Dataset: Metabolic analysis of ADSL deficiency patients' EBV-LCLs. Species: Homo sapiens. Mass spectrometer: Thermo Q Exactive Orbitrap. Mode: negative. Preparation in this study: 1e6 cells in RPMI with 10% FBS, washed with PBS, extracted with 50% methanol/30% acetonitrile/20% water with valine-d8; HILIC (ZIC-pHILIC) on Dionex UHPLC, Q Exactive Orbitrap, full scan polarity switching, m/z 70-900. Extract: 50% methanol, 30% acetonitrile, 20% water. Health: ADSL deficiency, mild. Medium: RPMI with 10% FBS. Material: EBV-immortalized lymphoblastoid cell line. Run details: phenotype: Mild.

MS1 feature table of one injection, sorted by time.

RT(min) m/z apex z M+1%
12.68 198.893 2.1e5 - -
12.68 354.839 9.1e4 - -
12.68 127.015 6.0e4 - -
12.68 183.077 5.5e4 - -
12.70 88.040 4.2e5 - -
12.70 173.082 8.4e4 - -
12.70 185.118 7.6e4 - -
12.70 284.268 7.1e4 - -
12.70 241.217 5.4e4 - -
12.70 179.884 5.4e4 - -
12.70 141.019 5.4e4 - -
12.70 193.035 4.8e4 - -
12.72 219.186 1.2e5 - -
12.72 150.971 7.9e4 - -
12.72 176.944 7.6e4 - -
12.72 118.051 6.4e4 - -
12.72 672.776 5.1e4 - -
12.74 336.888 3.0e5 - -
12.74 298.963 2.5e5 - -
12.74 456.847 1.7e5 - -
12.74 652.802 1.4e5 - -
12.74 234.158 1.2e5 - -
12.74 202.982 1.2e5 - -
12.74 149.009 8.0e4 - -
12.74 183.103 5.9e4 - -
12.74 136.040 4.9e4 - -
12.77 73.030 4.1e5 - -
12.77 373.100 2.1e5 - -
12.77 141.067 8.7e4 - -
12.77 97.041 8.2e4 - -
12.77 199.098 5.9e4 - -
12.77 214.071 5.3e4 - -
12.77 371.066 5.2e4 - -
12.79 259.022 5.3e5 - -
12.79 357.000 1.3e5 - -
12.79 476.821 6.4e4 - -
12.79 209.030 5.9e4 - -
12.81 98.967 1.7e5 - -
12.81 500.973 6.7e4 - -
12.83 87.009 3.3e5 - -
